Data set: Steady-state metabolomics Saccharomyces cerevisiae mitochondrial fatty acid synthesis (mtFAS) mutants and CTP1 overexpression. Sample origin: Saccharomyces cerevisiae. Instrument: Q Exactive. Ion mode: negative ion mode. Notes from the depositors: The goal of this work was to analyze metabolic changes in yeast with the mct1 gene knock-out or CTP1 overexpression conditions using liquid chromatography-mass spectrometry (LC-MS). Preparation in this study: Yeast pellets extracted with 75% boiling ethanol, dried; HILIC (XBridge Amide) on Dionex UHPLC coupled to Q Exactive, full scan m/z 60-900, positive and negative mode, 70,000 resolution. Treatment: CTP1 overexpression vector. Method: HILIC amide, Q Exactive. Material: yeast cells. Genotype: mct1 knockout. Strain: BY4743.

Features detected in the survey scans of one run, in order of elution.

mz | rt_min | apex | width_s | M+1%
159.031 | 1.43 | 6.1e6 | 2 | -
141.021 | 1.43 | 6.1e6 | 1 | -
108.021 | 1.43 | 4.4e6 | 2 | -
104.026 | 1.43 | 4.0e6 | 2 | -
181.052 | 1.43 | 3.8e6 | 2 | -
132.021 | 1.43 | 3.7e6 | 2 | -
82.030 | 1.44 | 5.4e6 | 3 | -
308.198 | 1.44 | 3.8e6 | 4 | 12
321.210 | 1.44 | 3.5e6 | 4 | -
307.195 | 1.46 | 2.2e7 | 4 | -
381.231 | 1.46 | 6.8e6 | 4 | 22
421.226 | 1.46 | 4.7e6 | 3 | 24
266.151 | 1.46 | 1.6e7 | 5 | -
351.221 | 1.46 | 9.5e6 | 4 | 20
337.205 | 1.46 | 9.5e6 | 4 | 19
395.247 | 1.46 | 9.3e6 | 4 | 21
267.143 | 1.46 | 5.7e6 | 4 | -
279.163 | 1.47 | 1.2e7 | 4 | 18
274.098 | 1.48 | 1.2e7 | 1 | -
309.174 | 1.48 | 1.2e7 | 4 | 17
259.839 | 1.48 | 8.9e6 | 2 | -
323.190 | 1.48 | 7.4e6 | 4 | -
294.182 | 1.48 | 5.9e6 | 4 | -
228.043 | 1.48 | 5.5e6 | 1 | -
367.216 | 1.48 | 5.4e6 | 4 | -
134.895 | 1.48 | 5.3e6 | 2 | -
289.110 | 1.48 | 4.7e6 | 1 | -
353.200 | 1.48 | 8.0e6 | 4 | -
439.273 | 1.48 | 6.6e6 | 4 | 20
425.258 | 1.49 | 4.7e6 | 4 | 19
397.226 | 1.49 | 4.7e6 | 6 | -
411.242 | 1.49 | 4.0e6 | 4 | 17
483.299 | 1.49 | 3.7e6 | 4 | -
274.098 | 1.50 | 1.0e7 | 1 | 18
134.895 | 1.50 | 5.3e6 | 1 | -
289.110 | 1.50 | 4.6e6 | 1 | -
155.037 | 1.50 | 1.3e7 | 3 | 9
252.100 | 1.50 | 8.5e6 | 1 | -
117.021 | 1.50 | 5.7e6 | 1 | -
229.084 | 1.50 | 3.7e6 | 3 | -
118.005 | 1.50 | 3.5e6 | 3 | -
238.085 | 1.50 | 3.5e6 | 3 | -
297.153 | 1.51 | 2.1e7 | 5 | -
441.253 | 1.51 | 3.7e6 | 4 | 22
106.045 | 1.51 | 5.4e6 | 2 | -
141.021 | 1.53 | 6.8e6 | 3 | -
117.021 | 1.53 | 5.7e6 | 2 | -
82.030 | 1.53 | 5.2e6 | 6 | -
298.156 | 1.54 | 3.6e6 | 5 | -
653.302 | 1.55 | 1.1e7 | 2 | 38
134.895 | 1.55 | 5.1e6 | 1 | -
85.004 | 1.56 | 5.4e6 | 39 | -
120.021 | 1.57 | 8.6e6 | 3 | -
141.021 | 1.57 | 7.3e6 | 2 | -
170.047 | 1.57 | 6.6e6 | 2 | -
117.021 | 1.57 | 6.2e6 | 1 | -
106.045 | 1.57 | 5.7e6 | 2 | -
108.021 | 1.57 | 5.0e6 | 2 | -
144.020 | 1.57 | 4.7e6 | 1 | -
132.021 | 1.57 | 4.5e6 | 2 | -
118.005 | 1.57 | 4.3e6 | 1 | -
146.055 | 1.57 | 4.3e6 | 2 | -
146.047 | 1.57 | 3.9e6 | 1 | -
121.028 | 1.57 | 3.7e6 | 2 | -
126.905 | 1.59 | 7.1e6 | 5 | -
455.317 | 1.59 | 4.4e6 | 3 | -
81.046 | 1.61 | 3.5e6 | 4 | -
108.021 | 1.62 | 4.2e6 | 3 | -
134.895 | 1.62 | 8.1e6 | 2 | -
155.037 | 1.62 | 7.3e6 | 3 | -
147.031 | 1.62 | 6.5e6 | 3 | -
158.047 | 1.62 | 6.2e6 | 3 | -
90.010 | 1.64 | 1.7e7 | 3 | 4
120.021 | 1.64 | 6.5e6 | 3 | -
117.021 | 1.64 | 3.7e6 | 3 | -
141.021 | 1.65 | 3.6e6 | 3 | -
107.038 | 1.67 | 4.9e6 | 1 | -
106.038 | 1.67 | 4.4e6 | 1 | -
106.045 | 1.67 | 3.7e6 | 1 | -
141.021 | 1.67 | 3.5e6 | 1 | -
134.895 | 1.69 | 9.0e6 | 1 | -
195.139 | 1.69 | 9.8e6 | 4 | 11
239.129 | 1.69 | 8.3e6 | 3 | 15
90.010 | 1.70 | 1.8e7 | 2 | -
117.021 | 1.70 | 4.5e6 | 2 | -
81.046 | 1.70 | 3.7e6 | 5 | -
447.134 | 1.71 | 1.3e7 | 5 | 20
161.083 | 1.71 | 7.8e6 | 3 | -
237.089 | 1.71 | 7.1e6 | 2 | -
239.105 | 1.71 | 4.7e6 | 3 | -
252.100 | 1.71 | 4.5e6 | 2 | -
223.074 | 1.71 | 3.8e6 | 2 | -
264.100 | 1.71 | 3.6e6 | 1 | -
915.600 | 1.72 | 1.5e7 | 4 | 62
679.320 | 1.72 | 9.5e6 | 1 | 37
697.291 | 1.73 | 3.9e6 | 4 | -
90.010 | 1.73 | 1.8e7 | 1 | -
141.021 | 1.73 | 3.5e6 | 1 | -
82.030 | 1.73 | 5.1e6 | 2 | -
199.007 | 1.74 | 5.0e6 | 4 | -
